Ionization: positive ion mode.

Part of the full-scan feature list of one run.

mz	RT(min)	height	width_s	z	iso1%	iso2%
639.287	14.65	4.6e1	6	-	-	-
394.342	14.65	4.6e1	23	-	-	-
622.619	14.65	4.2e1	11	-	-	-
460.375	14.65	4.1e1	4	-	-	-
100.013	14.65	3.6e1	8	-	-	-
454.425	14.65	1.5e2	3	-	-	-
520.478	14.65	8.8e1	19	-	-	-
509.476	14.65	5.5e1	17	-	-	-
469.449	14.65	5.2e1	9	-	-	-
558.491	14.65	4.9e1	6	-	-	-
475.395	14.65	4.5e1	12	-	-	-
616.454	14.65	3.8e1	10	-	-	-
582.576	14.65	3.6e1	3	-	-	-
256.262	14.66	9.2e1	8	-	-	-
536.505	14.66	7.8e1	8	-	-	-
556.438	14.66	5.4e1	5	-	-	-
366.320	14.66	4.6e1	4	-	-	-
486.400	14.66	4.5e1	5	-	-	-
174.960	14.66	3.3e1	5	-	-	-
256.265	14.67	1.0e2	12	-	-	-
379.302	14.67	3.7e1	10	-	-	-
654.315	14.68	1.2e2	8	-	-	-
424.372	14.68	1.1e2	4	-	-	-
518.464	14.68	9.3e1	5	-	-	-
465.407	14.68	8.3e1	16	-	-	-
584.475	14.68	6.7e1	14	1	41	-
512.407	14.68	6.1e1	12	-	-	-
456.442	14.68	6.1e1	4	-	-	-
500.417	14.68	5.4e1	14	-	-	-
439.390	14.68	5.2e1	4	-	-	-
527.424	14.68	4.1e1	6	-	-	-
158.965	14.68	3.7e1	11	-	-	-
377.313	14.68	3.6e1	11	-	-	-
522.488	14.69	8.0e1	24	-	-	-
574.516	14.69	7.1e1	11	-	-	-
590.544	14.69	6.4e1	3	-	-	-
441.413	14.69	5.4e1	4	-	-	-
483.468	14.69	3.8e1	8	-	-	-
553.540	14.69	3.8e1	4	-	-	-
401.288	14.69	3.6e1	5	-	-	-
567.559	14.69	3.2e1	6	-	-	-
479.428	14.70	6.8e1	4	-	-	-
421.348	14.70	5.9e1	24	-	-	-
634.617	14.70	4.8e1	7	-	-	-
441.422	14.70	4.4e1	6	-	-	-
487.368	14.70	4.3e1	5	-	-	-
503.427	14.70	4.3e1	15	-	-	-
434.363	14.70	4.3e1	7	-	-	-
462.406	14.71	8.1e1	4	-	-	-
497.473	14.71	5.2e1	7	-	-	-
579.557	14.71	4.1e1	5	-	-	-
672.509	14.71	3.3e1	5	-	-	-
479.434	14.71	7.9e1	12	-	-	-
534.485	14.71	7.3e1	12	-	-	-
477.415	14.71	5.6e1	7	-	-	-
521.475	14.71	5.5e1	12	-	-	-
284.907	14.71	5.4e1	3	-	-	-
575.520	14.71	3.5e1	6	-	-	-
473.354	14.71	3.4e1	4	-	-	-
528.416	14.72	1.2e2	10	-	-	-
482.392	14.72	8.8e1	9	-	-	-
141.985	14.72	8.4e1	29	-	-	-
440.348	14.72	5.8e1	4	-	-	-
474.395	14.72	5.8e1	7	-	-	-
616.565	14.72	5.2e1	3	1	49	-
549.511	14.72	5.0e1	5	-	-	-
335.277	14.72	4.7e1	17	-	-	-
593.571	14.72	3.3e1	4	-	-	-
561.510	14.72	3.3e1	6	-	-	-
790.568	14.72	3.3e1	10	-	-	-
608.596	14.73	5.7e1	4	-	-	-
408.361	14.73	5.4e1	3	-	-	-
554.551	14.73	5.2e1	4	-	-	-
607.581	14.73	3.6e1	7	-	-	-
539.536	14.73	3.3e1	3	-	-	-
442.434	14.74	8.4e1	16	-	-	-
594.582	14.74	6.9e1	11	-	-	-
423.354	14.74	5.5e1	4	-	-	-
568.568	14.74	4.8e1	7	-	-	-
435.361	14.74	3.5e1	12	-	-	-
439.401	14.75	6.1e1	15	-	-	-
428.415	14.75	5.8e1	4	-	-	-
620.595	14.75	5.7e1	18	-	-	-
434.361	14.75	5.5e1	8	-	-	-
746.540	14.75	5.3e1	10	-	-	-
632.592	14.75	5.0e1	13	-	-	-
463.407	14.75	4.5e1	4	-	-	-
630.574	14.75	4.1e1	3	-	-	-
142.993	14.75	4.1e1	14	-	-	-
141.958	14.75	4.0e1	10	-	-	-
582.582	14.75	3.8e1	4	-	-	-
286.911	14.75	3.6e1	4	-	-	-
414.403	14.75	3.5e1	6	-	-	-
542.439	14.76	9.0e1	18	-	-	-
524.499	14.76	7.9e1	11	-	-	-
481.445	14.76	6.9e1	10	-	-	-
486.393	14.76	4.9e1	7	-	-	-
525.506	14.76	4.5e1	16	-	-	-
636.640	14.76	3.8e1	3	-	-	-
149.027	14.76	3.8e1	4	-	-	-
470.461	14.76	7.0e1	14	-	-	-
408.356	14.76	5.9e1	4	-	-	-
551.525	14.76	4.8e1	9	-	-	-
512.501	14.76	4.4e1	4	-	-	-
564.531	14.77	8.4e1	23	-	-	-
448.385	14.77	6.7e1	17	-	-	-
396.336	14.77	6.5e1	9	-	-	-
455.437	14.77	6.2e1	2	-	-	-
443.336	14.77	4.9e1	7	-	-	-
586.515	14.77	4.6e1	5	-	-	-
545.479	14.77	3.3e1	5	-	-	-
467.434	14.78	9.4e1	16	-	-	-
445.333	14.78	4.5e1	4	-	-	-
475.401	14.78	4.5e1	8	-	-	-
241.887	14.78	3.8e1	23	-	-	-
577.546	14.78	3.6e1	3	-	-	-
451.404	14.79	5.5e1	4	-	-	-
503.435	14.79	4.7e1	6	-	-	-
245.884	14.79	3.9e1	10	-	-	-
410.357	14.80	9.4e1	12	-	-	-
646.607	14.80	4.6e1	3	-	-	-
650.649	14.80	3.6e1	4	-	-	-
391.289	14.80	3.4e1	7	-	-	-
495.467	14.81	7.5e1	4	-	-	-
440.354	14.81	7.0e1	4	-	-	-
483.461	14.81	6.6e1	5	-	-	-
463.397	14.81	5.5e1	3	-	-	-
563.517	14.81	4.1e1	4	-	-	-
484.379	14.82	9.7e1	31	-	-	-
424.372	14.82	1.1e2	5	-	-	-
547.483	14.82	4.7e1	7	-	-	-
559.487	14.82	4.5e1	4	-	-	-
443.433	14.82	3.2e1	6	-	-	-
481.452	14.83	1.1e2	10	-	-	-
521.475	14.83	8.9e1	6	-	-	-
502.431	14.83	8.3e1	27	-	-	-
512.500	14.83	6.1e1	6	-	-	-
540.429	14.83	6.0e1	9	-	-	-
428.411	14.83	5.6e1	5	-	-	-
746.552	14.83	5.2e1	4	-	-	-
549.501	14.83	4.9e1	7	-	-	-
543.456	14.83	4.4e1	9	-	-	-
174.958	14.83	3.7e1	12	-	-	-
660.627	14.83	3.7e1	6	-	-	-
528.423	14.84	1.3e2	5	1	51	-
283.281	14.84	1.1e2	11	-	-	-
434.369	14.84	5.1e1	13	-	-	-
630.579	14.84	4.8e1	5	-	-	-
662.621	14.84	4.1e1	5	-	-	-
607.574	14.84	4.1e1	7	-	-	-
631.573	14.84	3.8e1	3	-	-	-
458.460	14.84	3.4e1	4	-	-	-
528.415	14.85	1.2e2	4	-	-	-
476.418	14.85	1.2e2	28	-	-	-
560.505	14.85	9.3e1	17	-	-	-
519.468	14.85	6.6e1	5	-	-	-
449.383	14.85	4.1e1	13	-	-	-
435.367	14.85	3.7e1	6	-	-	-
514.434	14.86	7.0e1	12	-	-	-
411.363	14.86	5.0e1	7	-	-	-
414.406	14.86	4.3e1	14	-	-	-
472.380	14.86	3.5e1	11	-	-	-
747.553	14.86	3.4e1	7	-	-	-
541.547	14.86	3.3e1	7	-	-	-
410.348	14.87	1.1e2	3	-	-	-
481.446	14.87	1.0e2	6	-	-	-
469.449	14.87	7.4e1	9	-	-	-
526.518	14.87	6.3e1	4	-	-	-
596.593	14.87	5.6e1	9	-	-	-
512.512	14.87	5.2e1	12	-	-	-
441.416	14.87	4.8e1	12	-	-	-
565.539	14.87	4.5e1	11	-	-	-
658.608	14.87	3.9e1	3	-	-	-
541.437	14.87	3.8e1	5	-	-	-
462.401	14.87	8.1e1	12	-	-	-
535.485	14.87	6.0e1	8	-	-	-
553.541	14.87	4.9e1	9	-	-	-
636.617	14.87	4.7e1	4	-	-	-
446.360	14.87	4.5e1	15	-	-	-
599.510	14.87	4.1e1	3	-	-	-
716.536	14.87	3.5e1	13	-	-	-
149.953	14.87	3.3e1	20	-	-	-
442.428	14.88	8.7e1	3	-	-	-
519.457	14.88	7.8e1	3	-	-	-
537.504	14.88	6.0e1	6	-	-	-
610.623	14.88	4.5e1	4	-	-	-
619.582	14.88	4.3e1	8	-	-	-
635.598	14.88	3.9e1	4	-	-	-
617.568	14.88	3.9e1	4	-	-	-
568.466	14.88	3.6e1	4	-	-	-
538.517	14.89	1.0e2	12	-	-	-
493.450	14.89	8.6e1	9	-	-	-
422.369	14.89	6.9e1	8	-	-	-
366.319	14.89	6.7e1	6	-	-	-
531.460	14.89	6.2e1	11	-	-	-
451.398	14.89	6.0e1	7	-	-	-
437.375	14.89	5.1e1	9	-	-	-
660.626	14.89	4.6e1	4	1	49	-
379.303	14.89	4.5e1	11	-	-	-
391.281	14.89	3.9e1	11	-	-	-
